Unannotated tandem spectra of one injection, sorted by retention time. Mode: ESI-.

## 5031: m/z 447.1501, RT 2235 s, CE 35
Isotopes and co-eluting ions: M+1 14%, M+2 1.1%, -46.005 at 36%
(403.209; 999)
(402.245; 160)
(401.263; 151)

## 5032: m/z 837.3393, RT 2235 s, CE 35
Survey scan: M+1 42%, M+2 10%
(391.385; 999)
(793.448; 935)
(705.407; 603)
(671.297; 596)
(713.114; 560)
(801.377; 543)
(675.476; 482)
(483.287; 471)
(657.108; 393)
(719.248; 380)
(794.725; 374)
(704.362; 358)
(819.251; 355)
(435.122; 351)
(390.472; 334)
(434.048; 323)
(751.276; 320)
(517.136; 311)
(331.312; 299)
(417.259; 289)
(743.335; 271)
(401.207; 265)
(433.101; 261)
(688.203; 250)
(508.230; 236)
(818.202; 226)
(515.255; 220)
(377.365; 215)
(511.354; 195)
(396.161; 193)
(749.307; 180)
(289.103; 161)
(761.149; 157)
(500.039; 156)
(387.273; 145)
(495.476; 144)

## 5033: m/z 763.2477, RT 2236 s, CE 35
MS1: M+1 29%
(361.211; 999)
(745.337; 236)
(744.623; 108)
(727.477; 78)
(719.396; 72)
(717.092; 62)
(630.334; 62)
(503.214; 61)
(677.116; 42)
(539.135; 42)
(718.383; 42)

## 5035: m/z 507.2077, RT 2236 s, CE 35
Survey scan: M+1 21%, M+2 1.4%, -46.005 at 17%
(461.290; 999)

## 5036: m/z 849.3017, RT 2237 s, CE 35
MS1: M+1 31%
(829.522; 999)
(828.468; 972)
(831.368; 475)
(797.067; 179)
(805.163; 176)
(687.574; 160)
(817.132; 142)
(647.389; 103)
(785.353; 95)
(717.350; 94)
(306.728; 93)
(773.455; 90)
(445.255; 87)
(419.325; 74)
(819.378; 74)
(485.227; 72)
(446.222; 70)
(678.656; 66)
(791.347; 64)
(775.513; 60)
(438.111; 58)
(731.351; 57)
(403.228; 53)
(696.980; 53)
(648.209; 50)
(482.558; 49)
(733.621; 47)
(667.396; 46)
(385.402; 43)
(525.071; 43)
(729.207; 42)
(769.372; 40)

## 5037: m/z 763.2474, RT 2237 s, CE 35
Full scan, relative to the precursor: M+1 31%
(361.152; 999)
(745.405; 315)
(744.496; 95)
(717.274; 75)
(727.404; 65)
(600.796; 64)
(647.550; 55)
(719.419; 51)
(630.534; 48)
(299.147; 42)
(433.192; 41)

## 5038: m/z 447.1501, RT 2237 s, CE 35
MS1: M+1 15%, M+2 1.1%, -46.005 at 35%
(403.138; 999)
(401.276; 99)

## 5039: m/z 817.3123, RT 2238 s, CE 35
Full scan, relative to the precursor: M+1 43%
(401.331; 999)
(371.223; 817)
(355.161; 770)
(798.864; 386)
(461.430; 380)
(773.448; 363)
(772.538; 358)
(641.338; 329)
(799.493; 266)
(797.977; 232)
(610.724; 231)
(518.117; 197)
(299.289; 174)
(737.034; 171)
(535.017; 140)
(731.353; 136)
(269.064; 128)
(529.308; 128)
(781.401; 125)
(685.194; 123)
(361.139; 116)
(421.021; 106)
(652.369; 104)
(415.144; 99)
(627.516; 98)
(359.131; 98)
(685.869; 96)
(756.628; 95)
(640.513; 91)
(588.653; 90)
(285.084; 84)
(257.284; 80)
(782.233; 77)
(617.385; 74)
(300.110; 74)
(545.231; 73)

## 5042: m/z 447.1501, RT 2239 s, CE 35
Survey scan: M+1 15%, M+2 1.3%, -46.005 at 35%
(403.229; 999)
(402.263; 160)
(401.235; 118)

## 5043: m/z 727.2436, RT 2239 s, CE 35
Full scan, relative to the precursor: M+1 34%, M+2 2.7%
(709.462; 999)
(551.656; 678)
(607.235; 576)
(495.390; 293)
(325.145; 285)
(547.385; 244)
(541.152; 235)
(520.460; 225)
(695.038; 220)
(453.254; 217)
(525.820; 184)
(481.310; 170)
(533.311; 144)
(439.212; 141)
(458.403; 138)
(594.256; 137)
(396.123; 130)
(433.390; 119)
(491.299; 114)
(485.381; 114)
(339.050; 111)
(517.437; 109)
(476.842; 107)
(539.133; 101)
(261.322; 93)
(389.279; 90)
(565.299; 89)
(679.504; 74)
(637.391; 73)
(391.347; 71)
(615.548; 65)
(296.296; 65)
(326.395; 64)
(713.287; 60)
(516.282; 60)
(597.621; 54)

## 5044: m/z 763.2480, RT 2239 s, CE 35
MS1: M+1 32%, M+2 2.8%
(361.161; 999)
(745.484; 257)
(601.075; 120)
(299.063; 71)
(543.426; 70)
(735.355; 66)
(719.142; 47)
(587.400; 46)
(593.298; 45)
(487.135; 41)

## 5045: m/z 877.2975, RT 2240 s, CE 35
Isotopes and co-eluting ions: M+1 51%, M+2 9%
(475.239; 999)
(833.512; 921)
(859.559; 510)
(520.345; 324)
(791.533; 275)
(858.535; 245)
(832.851; 238)
(355.252; 212)
(461.452; 205)
(433.274; 171)
(519.203; 164)
(356.170; 162)
(701.106; 160)
(755.307; 142)
(304.206; 141)
(633.138; 139)
(538.280; 129)
(729.120; 122)
(499.305; 121)
(460.237; 120)
(771.657; 119)
(744.704; 109)
(777.534; 105)
(737.287; 105)
(737.904; 100)
(594.207; 98)
(362.106; 87)
(652.998; 81)
(759.549; 79)
(551.254; 77)
(413.462; 74)
(820.453; 74)
(567.151; 73)
(459.281; 71)
(533.035; 65)
(512.135; 63)

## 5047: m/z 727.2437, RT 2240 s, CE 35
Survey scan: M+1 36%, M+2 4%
(551.173; 999)
(709.459; 577)
(325.085; 322)
(481.376; 214)
(664.533; 188)
(401.449; 164)
(605.414; 162)
(682.712; 161)
(525.397; 148)
(635.893; 133)
(577.395; 132)
(683.772; 103)
(389.364; 100)
(631.567; 85)
(679.491; 82)
(273.047; 82)
(652.381; 75)
(681.399; 75)
(397.392; 74)
(300.278; 69)
(395.435; 64)
(639.477; 62)
(453.219; 60)
(651.483; 60)
(602.851; 55)
(499.454; 52)
(471.651; 51)
(565.322; 49)
(541.069; 46)
(388.104; 45)

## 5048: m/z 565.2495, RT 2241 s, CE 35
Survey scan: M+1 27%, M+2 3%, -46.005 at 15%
(548.329; 999)
(345.391; 572)
(432.508; 310)
(523.187; 263)
(404.236; 233)
(228.274; 216)
(520.438; 213)
(547.043; 209)
(384.057; 191)
(435.455; 162)
(538.668; 142)
(348.983; 121)
(174.055; 112)
(388.924; 105)
(287.139; 105)
(487.342; 100)
(324.007; 84)
(403.371; 83)
(362.386; 83)
(476.224; 79)
(330.099; 71)
(536.366; 71)
(406.417; 67)
(368.070; 58)

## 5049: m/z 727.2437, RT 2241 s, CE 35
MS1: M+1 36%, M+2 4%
(551.365; 999)
(552.373; 748)
(709.509; 539)
(710.437; 533)
(326.089; 261)
(433.307; 217)
(538.362; 212)
(325.289; 205)
(697.658; 192)
(401.342; 187)
(680.355; 183)
(666.454; 175)
(515.191; 156)
(481.254; 153)
(592.169; 150)
(590.823; 134)
(344.984; 131)
(667.579; 122)
(570.154; 113)
(595.278; 110)
(679.170; 110)
(652.356; 103)
(419.206; 95)
(707.319; 91)
(583.749; 91)
(577.163; 89)
(534.345; 85)
(634.058; 84)
(684.372; 80)
(611.419; 72)
(668.217; 69)
(597.717; 68)
(565.732; 64)
(539.423; 61)
(389.322; 58)
(235.060; 57)

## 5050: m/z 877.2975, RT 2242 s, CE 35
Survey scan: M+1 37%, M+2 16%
(475.368; 999)
(833.402; 769)
(519.603; 603)
(520.379; 559)
(355.138; 426)
(858.167; 422)
(517.449; 373)
(571.555; 213)
(523.202; 208)
(844.071; 194)
(840.975; 177)
(824.532; 167)
(459.288; 156)
(356.193; 154)
(832.517; 145)
(683.242; 136)
(605.320; 132)
(553.396; 132)
(595.353; 125)
(797.253; 119)
(487.195; 116)
(687.477; 103)
(503.516; 103)
(817.730; 95)
(702.401; 94)
(787.657; 85)
(847.683; 83)
(831.721; 81)
(287.147; 79)
(413.195; 76)
(742.324; 74)
(693.305; 72)
(324.345; 71)
(541.214; 68)
(405.485; 66)
(684.768; 63)

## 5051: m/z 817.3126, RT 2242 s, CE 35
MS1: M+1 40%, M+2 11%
(401.206; 999)
(371.145; 769)
(773.279; 527)
(355.118; 505)
(772.116; 311)
(609.410; 288)
(737.198; 267)
(610.309; 225)
(547.272; 203)
(784.167; 200)
(694.051; 188)
(799.232; 187)
(361.145; 177)
(738.448; 162)
(729.394; 160)
(745.437; 160)
(285.200; 153)
(623.482; 145)
(461.446; 140)
(592.262; 120)
(651.111; 112)
(284.173; 110)
(655.538; 103)
(425.216; 101)
(640.805; 98)
(765.631; 98)
(629.048; 97)
(600.459; 94)
(481.283; 93)
(429.363; 91)
(675.559; 88)
(313.314; 84)
(701.631; 84)
(641.768; 82)
(550.397; 82)
(724.763; 79)

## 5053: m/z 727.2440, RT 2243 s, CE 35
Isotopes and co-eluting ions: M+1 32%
(551.502; 999)
(639.299; 420)
(709.422; 359)
(685.439; 325)
(683.395; 256)
(579.575; 225)
(389.137; 179)
(449.432; 152)
(547.233; 132)
(607.239; 128)
(325.092; 119)
(708.711; 110)
(517.497; 97)
(558.366; 95)
(481.127; 89)
(637.275; 80)
(631.317; 67)
(665.255; 62)
(529.448; 60)
(587.618; 54)
(337.407; 49)
(407.868; 48)
(564.237; 45)
(597.556; 42)
(550.354; 41)

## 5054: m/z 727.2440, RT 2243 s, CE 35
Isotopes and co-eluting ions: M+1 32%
(551.520; 999)
(709.524; 557)
(552.383; 511)
(710.371; 501)
(325.065; 386)
(453.075; 329)
(522.333; 194)
(684.347; 177)
(626.364; 137)
(481.363; 134)
(541.396; 123)
(506.394; 116)
(371.899; 116)
(401.109; 112)
(591.441; 111)
(565.917; 104)
(621.554; 103)
(691.486; 100)
(525.518; 100)
(311.138; 94)
(547.127; 87)
(624.035; 85)
(489.062; 84)
(379.142; 84)
(507.374; 83)
(326.192; 77)
(450.364; 74)
(588.356; 68)
(595.989; 63)
(665.546; 61)
(560.149; 58)
(496.304; 53)
(498.477; 49)
(495.535; 47)
(696.188; 45)
(647.681; 45)

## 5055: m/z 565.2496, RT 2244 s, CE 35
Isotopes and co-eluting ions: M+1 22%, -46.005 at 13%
(548.183; 999)
(404.298; 629)
(486.318; 442)
(521.157; 423)
(520.154; 334)
(523.516; 315)
(547.066; 228)
(389.770; 207)
(522.220; 201)
(532.108; 199)
(479.904; 193)
(192.965; 192)
(434.430; 127)
(362.271; 97)
(378.318; 87)
(427.355; 76)
(175.003; 63)
(270.999; 59)

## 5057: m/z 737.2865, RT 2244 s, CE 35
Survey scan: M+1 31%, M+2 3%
(335.146; 999)
(575.186; 568)
(693.232; 496)
(719.414; 382)
(355.169; 366)
(620.961; 342)
(718.633; 312)
(691.622; 282)
(561.113; 281)
(712.633; 239)
(633.207; 227)
(617.280; 218)
(597.194; 207)
(326.091; 205)
(662.997; 192)
(677.125; 159)
(707.125; 134)
(649.239; 132)
(675.549; 132)
(619.219; 130)
(565.015; 129)
(709.002; 121)
(304.886; 120)
(574.193; 117)
(545.470; 114)
(345.231; 102)
(601.629; 83)
(539.188; 78)
(233.042; 70)
(603.404; 70)
(361.168; 69)
(523.119; 67)
(324.280; 67)
(433.065; 65)
(547.433; 63)
(507.362; 62)

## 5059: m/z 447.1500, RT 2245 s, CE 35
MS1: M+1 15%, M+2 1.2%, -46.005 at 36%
(401.201; 999)

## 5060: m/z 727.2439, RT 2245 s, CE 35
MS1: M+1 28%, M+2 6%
(551.530; 999)
(710.195; 981)
(552.372; 649)
(701.446; 283)
(709.057; 278)
(390.247; 271)
(679.462; 267)
(524.946; 243)
(481.305; 207)
(680.442; 199)
(641.207; 147)
(612.697; 145)
(625.463; 137)
(636.513; 125)
(475.157; 119)
(674.283; 117)
(565.558; 113)
(525.644; 106)
(665.678; 94)
(683.505; 92)
(529.368; 85)
(456.921; 74)
(417.092; 64)
(519.193; 64)
(564.215; 63)
(344.652; 63)
(629.375; 57)
(621.545; 51)
(536.566; 51)
(561.309; 48)
(325.187; 47)
(667.664; 46)
(337.312; 43)
(630.532; 43)

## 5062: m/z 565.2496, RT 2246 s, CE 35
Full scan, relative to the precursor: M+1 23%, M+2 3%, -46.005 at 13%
(389.331; 999)
(548.344; 624)
(434.212; 557)
(405.416; 507)
(522.382; 491)
(367.814; 265)
(521.463; 249)
(404.398; 244)
(529.456; 235)
(339.209; 213)
(382.276; 206)
(486.379; 192)
(520.203; 130)
(443.271; 128)
(504.658; 128)
(428.168; 92)
(356.158; 63)

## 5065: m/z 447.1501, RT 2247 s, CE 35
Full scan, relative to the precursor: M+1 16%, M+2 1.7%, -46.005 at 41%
(401.206; 999)

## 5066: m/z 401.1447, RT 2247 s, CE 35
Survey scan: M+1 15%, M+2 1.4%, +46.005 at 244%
(269.060; 999)
(161.036; 208)
(293.117; 93)
(233.071; 81)

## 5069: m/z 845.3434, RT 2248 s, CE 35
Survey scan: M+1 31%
(325.053; 999)
(826.550; 325)
(326.041; 193)
(827.564; 187)
(754.484; 137)
(813.225; 134)
(756.214; 125)
(801.255; 115)
(695.070; 100)
(713.176; 98)
(442.127; 92)
(683.219; 88)
(518.098; 81)
(391.359; 73)
(475.399; 68)
(517.195; 67)
(624.523; 66)
(563.253; 65)
(444.278; 64)
(264.934; 62)
(695.771; 58)
(815.592; 54)
(537.195; 51)
(481.391; 49)
(693.467; 48)
(669.542; 46)
(375.909; 44)
(485.232; 42)
(443.295; 42)
(459.104; 42)
(665.548; 42)

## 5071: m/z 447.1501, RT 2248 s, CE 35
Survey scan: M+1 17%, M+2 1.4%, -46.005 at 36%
(401.177; 999)

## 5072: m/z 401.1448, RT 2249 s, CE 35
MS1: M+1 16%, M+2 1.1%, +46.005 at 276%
(269.081; 999)
(161.022; 191)
(233.081; 86)
(293.168; 81)

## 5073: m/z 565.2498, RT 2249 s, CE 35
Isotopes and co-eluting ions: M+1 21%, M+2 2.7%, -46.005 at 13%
(519.277; 999)

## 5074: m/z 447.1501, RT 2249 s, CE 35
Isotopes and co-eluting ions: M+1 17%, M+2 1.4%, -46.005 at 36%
(402.201; 999)
(401.237; 81)

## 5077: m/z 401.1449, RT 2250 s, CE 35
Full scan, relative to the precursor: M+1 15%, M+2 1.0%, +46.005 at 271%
(269.142; 999)
(160.974; 197)
(233.017; 81)
(293.155; 74)

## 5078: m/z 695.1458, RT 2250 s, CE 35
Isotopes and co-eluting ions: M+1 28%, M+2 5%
(651.225; 999)
(489.272; 250)

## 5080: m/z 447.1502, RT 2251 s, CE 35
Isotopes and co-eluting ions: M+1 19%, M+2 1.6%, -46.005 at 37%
(402.266; 999)
(286.224; 43)

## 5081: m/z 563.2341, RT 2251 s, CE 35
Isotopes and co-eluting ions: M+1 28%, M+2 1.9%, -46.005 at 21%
(545.455; 999)
(517.224; 812)
(475.324; 474)
(503.266; 416)
(269.237; 413)
(543.519; 351)
(387.349; 326)
(518.739; 221)
(533.323; 178)
(305.239; 166)
(487.272; 158)
(527.187; 157)
(192.001; 138)
(319.370; 130)
(489.274; 128)
(501.374; 127)
(375.184; 121)
(417.265; 117)
(495.157; 112)
(546.387; 110)
(267.297; 110)
(171.096; 107)
(193.047; 104)
(176.226; 80)
(301.913; 72)
(477.269; 71)
(369.270; 66)
(195.212; 65)
(174.900; 57)
(519.380; 53)
(459.144; 52)
(401.247; 44)
(191.023; 42)
(210.963; 41)

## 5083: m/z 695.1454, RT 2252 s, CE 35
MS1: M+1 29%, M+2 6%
(651.225; 999)
(489.207; 267)
(531.305; 49)

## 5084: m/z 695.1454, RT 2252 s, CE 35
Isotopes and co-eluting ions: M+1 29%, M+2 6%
(652.297; 999)
(651.328; 551)
(489.239; 217)
(490.279; 204)
(519.267; 50)

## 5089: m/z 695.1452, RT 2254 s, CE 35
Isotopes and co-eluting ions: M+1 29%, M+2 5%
(651.245; 999)
(489.213; 254)
(531.262; 41)

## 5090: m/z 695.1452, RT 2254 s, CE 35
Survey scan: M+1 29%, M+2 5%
(651.240; 999)
(652.283; 536)
(489.215; 276)
(490.208; 83)

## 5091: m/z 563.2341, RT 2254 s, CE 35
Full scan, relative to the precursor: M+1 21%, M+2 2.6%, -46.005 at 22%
(517.273; 999)
(545.193; 539)
(269.016; 371)
(519.255; 243)
(503.461; 230)
(387.266; 225)
(475.120; 107)
(443.362; 94)
(533.572; 63)
(356.782; 61)
(520.654; 59)
(158.982; 50)
(401.168; 49)
(399.970; 45)
(215.088; 44)
(477.308; 41)

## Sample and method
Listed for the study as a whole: Petroselinum crispum, blank sample
Mass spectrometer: LTQ-FT (Thermo Fisher Scientific)
This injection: tissue: shoot; treatment: cultivation shelf grown, 15N labeled; organism: Petroselinum crispum
Data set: LC-MS analysis of parsley
Repository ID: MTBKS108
